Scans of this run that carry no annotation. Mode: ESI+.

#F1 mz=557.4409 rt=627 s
	(101.075 16)
	(107.967 14)
	(180.878 14)
	(197.142 16)
	(302.968 14)
	(361.198 13)
	(389.213 15)
	(443.375 15)
	(521.319 14)
	(557.435 100)

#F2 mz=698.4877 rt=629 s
	(173.151 12)
	(190.910 8)
	(214.162 9)
	(319.227 13)
	(321.283 10)
	(364.170 9)
	(445.310 10)
	(463.239 9)
	(692.680 8)
	(698.482 100)

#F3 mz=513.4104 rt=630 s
	(159.114 10)
	(224.071 9)
	(283.300 10)
	(323.232 9)
	(343.072 9)
	(363.789 15)
	(399.105 9)
	(426.799 10)
	(500.344 13)
	(513.408 100)

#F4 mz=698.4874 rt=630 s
	(119.081 18)
	(173.143 11)
	(190.901 11)
	(231.192 17)
	(327.233 15)
	(367.192 12)
	(371.256 11)
	(430.163 13)
	(588.905 11)
	(698.481 100)

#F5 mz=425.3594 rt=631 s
	(96.922 11)
	(199.210 12)
	(203.019 10)
	(207.095 11)
	(215.173 12)
	(225.102 11)
	(245.135 12)
	(253.113 12)
	(377.235 11)
	(425.357 100)

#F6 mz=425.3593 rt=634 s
	(119.983 9)
	(126.978 10)
	(144.991 12)
	(177.015 12)
	(189.003 10)
	(191.012 9)
	(197.087 9)
	(255.061 9)
	(356.012 9)
	(425.354 100)

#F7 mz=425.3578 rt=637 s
	(85.941 12)
	(105.067 12)
	(167.010 17)
	(167.043 14)
	(174.988 10)
	(180.996 10)
	(345.211 11)
	(380.382 13)
	(423.192 15)
	(425.358 100)

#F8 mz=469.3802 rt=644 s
	(167.090 7)
	(170.107 7)
	(175.143 6)
	(189.017 7)
	(202.996 6)
	(209.010 7)
	(215.019 7)
	(223.043 6)
	(287.173 12)
	(469.385 100)

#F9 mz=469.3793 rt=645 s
	(104.972 14)
	(145.012 10)
	(151.006 7)
	(197.073 7)
	(201.001 7)
	(287.176 19)
	(381.195 7)
	(467.371 7)
	(467.559 8)
	(469.384 100)

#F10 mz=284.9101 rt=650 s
	(115.963 48)
	(116.971 54)
	(192.871 60)
	(194.872 57)
	(210.885 94)
	(215.889 100)
	(220.872 58)
	(228.893 68)
	(233.898 44)
	(238.880 41)

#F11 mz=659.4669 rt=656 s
	(163.118 8)
	(164.903 7)
	(203.152 9)
	(324.957 8)
	(331.214 7)
	(373.250 7)
	(419.264 7)
	(517.971 7)
	(657.523 7)
	(659.464 100)

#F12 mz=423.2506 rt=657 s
	(153.021 58)
	(158.995 73)
	(170.997 89)
	(174.989 100)
	(181.051 54)
	(183.049 61)
	(186.976 44)
	(189.005 94)
	(197.070 58)
	(199.024 77)

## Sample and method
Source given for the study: environmental samples
MS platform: maXis
Preparation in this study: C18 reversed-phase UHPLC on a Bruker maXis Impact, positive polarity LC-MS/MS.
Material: bacterial isolate
Setting: cave
Project: Cave Bacteria Metabolic Profiling
Repository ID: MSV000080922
